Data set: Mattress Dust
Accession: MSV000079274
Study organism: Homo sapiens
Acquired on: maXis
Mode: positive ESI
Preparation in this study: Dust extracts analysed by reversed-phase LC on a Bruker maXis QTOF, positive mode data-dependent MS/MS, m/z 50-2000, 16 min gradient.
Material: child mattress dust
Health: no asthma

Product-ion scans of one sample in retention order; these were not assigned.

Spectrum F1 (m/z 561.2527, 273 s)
strong (>30%): 561.251
weak (<5%): 473.200

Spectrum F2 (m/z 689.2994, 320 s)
strong (>30%): 689.298

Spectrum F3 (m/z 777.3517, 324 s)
strong (>30%): 777.354

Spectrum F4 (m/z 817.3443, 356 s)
strong (>30%): 817.344
weak (<5%): 365.274

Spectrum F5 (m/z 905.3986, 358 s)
strong (>30%): 905.397

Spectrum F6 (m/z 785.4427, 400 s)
strong (>30%): 437.193
medium (5-30%): 268.262 438.196 439.197
weak (<5%): 269.267 371.326

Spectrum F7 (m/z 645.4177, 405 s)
strong (>30%): 645.418
medium (5-30%): 259.115 303.144 347.167
weak (<5%): 642.385 643.388

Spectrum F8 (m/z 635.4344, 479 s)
strong (>30%): 635.433
medium (5-30%): 429.317

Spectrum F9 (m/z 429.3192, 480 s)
strong (>30%): 309.279 429.318
medium (5-30%): 310.283

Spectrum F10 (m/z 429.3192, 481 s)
strong (>30%): 429.319
medium (5-30%): 309.277
weak (<5%): 310.283

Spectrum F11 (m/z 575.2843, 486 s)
strong (>30%): 575.284
medium (5-30%): 455.333
weak (<5%): 495.328

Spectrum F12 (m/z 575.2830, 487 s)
strong (>30%): 575.284
medium (5-30%): 455.333
weak (<5%): 495.331

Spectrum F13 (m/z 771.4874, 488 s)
strong (>30%): 771.485
weak (<5%): 133.088

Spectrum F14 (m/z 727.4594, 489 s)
strong (>30%): 727.460
weak (<5%): 133.084

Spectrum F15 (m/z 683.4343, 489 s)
strong (>30%): 683.433
weak (<5%): 339.158

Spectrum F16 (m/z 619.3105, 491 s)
strong (>30%): 619.310
medium (5-30%): 499.359
weak (<5%): 133.088 177.119 247.209 500.359 539.348 540.010

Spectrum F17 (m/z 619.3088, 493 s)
strong (>30%): 619.310
medium (5-30%): 499.360
weak (<5%): 133.086 177.113 239.093 247.208 500.363 539.350

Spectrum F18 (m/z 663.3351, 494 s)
strong (>30%): 663.334
medium (5-30%): 543.384
weak (<5%): 133.086 339.152 544.386 545.392 561.390 562.403 563.398 564.412 583.374

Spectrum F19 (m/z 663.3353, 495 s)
strong (>30%): 663.335
medium (5-30%): 543.388
weak (<5%): 133.085 490.314 544.391 561.397 562.406 563.401 622.398

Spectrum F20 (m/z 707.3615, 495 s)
strong (>30%): 707.361
weak (<5%): 587.413 605.419 606.422 607.426 608.434

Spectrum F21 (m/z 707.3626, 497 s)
strong (>30%): 707.362
weak (<5%): 133.090 177.114 587.409 605.424 606.430 607.430

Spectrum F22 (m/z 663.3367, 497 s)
strong (>30%): 663.335
medium (5-30%): 543.384
weak (<5%): 177.111 563.409 661.435

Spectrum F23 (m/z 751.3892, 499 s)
strong (>30%): 751.388
medium (5-30%): 650.450 651.457
weak (<5%): 631.443

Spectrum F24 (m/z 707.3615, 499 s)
strong (>30%): 707.362
weak (<5%): 133.087 605.426

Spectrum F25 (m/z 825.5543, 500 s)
strong (>30%): 825.554
weak (<5%): 133.085

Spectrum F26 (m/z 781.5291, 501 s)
strong (>30%): 781.528
weak (<5%): 133.085

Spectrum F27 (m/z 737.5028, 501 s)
strong (>30%): 737.502
weak (<5%): 737.287

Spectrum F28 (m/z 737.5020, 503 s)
strong (>30%): 737.500

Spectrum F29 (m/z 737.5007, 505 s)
strong (>30%): 737.499

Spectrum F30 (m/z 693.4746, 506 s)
strong (>30%): 693.475
weak (<5%): 311.260

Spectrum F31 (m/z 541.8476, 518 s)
strong (>30%): 541.847
medium (5-30%): 133.086 144.077 333.184

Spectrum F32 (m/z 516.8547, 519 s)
strong (>30%): 133.086 144.077 177.112 333.185 377.210
medium (5-30%): 166.089

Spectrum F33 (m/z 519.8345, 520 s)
strong (>30%): 443.335 519.833
medium (5-30%): 144.074 177.117 377.211

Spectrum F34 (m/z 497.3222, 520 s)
strong (>30%): 497.317
medium (5-30%): 102.069 133.086 144.073 177.113 333.190

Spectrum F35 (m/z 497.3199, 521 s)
strong (>30%): 497.319
medium (5-30%): 133.086 144.078 177.113 377.219
weak (<5%): 102.070 166.094 221.144

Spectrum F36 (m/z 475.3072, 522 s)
strong (>30%): 475.305
medium (5-30%): 144.079 177.113 333.185
weak (<5%): 166.092 289.160 377.217

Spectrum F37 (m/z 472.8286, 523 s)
strong (>30%): 133.087 144.077 177.112 333.186 377.215

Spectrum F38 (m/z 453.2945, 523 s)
strong (>30%): 453.293
medium (5-30%): 133.086 177.113 419.219 437.235

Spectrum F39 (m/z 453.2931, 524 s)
strong (>30%): 453.293
medium (5-30%): 133.086 177.111 333.187 377.222

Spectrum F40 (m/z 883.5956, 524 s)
strong (>30%): 883.594
weak (<5%): 177.112 879.643 880.641

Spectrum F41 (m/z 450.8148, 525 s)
strong (>30%): 133.086 144.076 177.113 437.229

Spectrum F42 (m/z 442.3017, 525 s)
strong (>30%): 311.293
medium (5-30%): 133.087 312.300 333.186

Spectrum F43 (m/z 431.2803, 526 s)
strong (>30%): 431.280
medium (5-30%): 311.300

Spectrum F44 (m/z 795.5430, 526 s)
strong (>30%): 795.544
weak (<5%): 133.086 177.109 793.464

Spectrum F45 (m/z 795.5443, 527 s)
strong (>30%): 795.544
weak (<5%): 133.086

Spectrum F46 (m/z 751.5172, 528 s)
strong (>30%): 751.517

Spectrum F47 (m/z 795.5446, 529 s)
strong (>30%): 795.543
weak (<5%): 177.113

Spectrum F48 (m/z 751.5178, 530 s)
strong (>30%): 751.517
weak (<5%): 750.564

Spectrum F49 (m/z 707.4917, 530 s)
strong (>30%): 707.492

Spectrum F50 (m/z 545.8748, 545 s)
strong (>30%): 133.086 144.079 177.113 333.185 451.304

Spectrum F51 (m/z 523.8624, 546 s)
strong (>30%): 133.087 144.076 177.111 289.165 333.188 377.216
